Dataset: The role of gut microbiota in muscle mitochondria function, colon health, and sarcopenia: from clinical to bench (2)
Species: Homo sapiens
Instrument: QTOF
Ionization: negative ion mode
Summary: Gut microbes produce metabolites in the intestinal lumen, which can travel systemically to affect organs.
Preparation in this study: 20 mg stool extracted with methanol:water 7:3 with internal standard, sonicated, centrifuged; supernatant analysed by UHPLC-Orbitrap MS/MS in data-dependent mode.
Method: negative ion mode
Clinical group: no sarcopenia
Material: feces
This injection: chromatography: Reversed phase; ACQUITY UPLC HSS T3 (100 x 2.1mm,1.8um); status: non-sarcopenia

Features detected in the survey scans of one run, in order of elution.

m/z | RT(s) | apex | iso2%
113.926 | 674 | 7.2e2 | -
86.954 | 674 | 4.7e2 | -
447.305 | 674 | 4.1e2 | -
163.912 | 674 | 3.0e2 | -
211.000 | 675 | 3.8e2 | -
253.793 | 675 | 6.0e2 | -
325.183 | 676 | 6.9e2 | -
255.790 | 676 | 3.8e2 | -
520.908 | 677 | 1.0e3 | -
628.871 | 678 | 3.6e2 | -
190.944 | 679 | 2.9e2 | -
443.311 | 679 | 4.9e2 | -
114.990 | 680 | 3.6e2 | -
786.838 | 681 | 4.0e2 | -
299.906 | 681 | 2.8e2 | -
146.966 | 681 | 4.1e2 | -
770.861 | 683 | 4.4e2 | -
363.941 | 683 | 1.1e3 | -
466.305 | 683 | 5.4e2 | -
199.850 | 683 | 3.5e2 | -
469.911 | 683 | 2.5e2 | -
339.199 | 685 | 3.7e2 | -
431.310 | 686 | 7.3e2 | -
403.281 | 686 | 4.3e2 | -
500.912 | 687 | 6.0e2 | -
279.232 | 687 | 3.7e2 | -
235.819 | 687 | 3.2e2 | -
634.888 | 689 | 5.9e2 | -
155.865 | 689 | 3.6e2 | -
786.838 | 689 | 3.3e2 | -
190.945 | 693 | 3.5e2 | -
216.853 | 693 | 9.7e2 | -
340.866 | 693 | 5.0e2 | -
97.931 | 693 | 5.0e2 | -
343.226 | 693 | 4.6e2 | -
113.926 | 693 | 3.3e2 | -
394.331 | 693 | 3.2e2 | -
494.255 | 694 | 7.6e2 | -
84.939 | 694 | 6.0e2 | -
101.924 | 694 | 3.2e2 | -
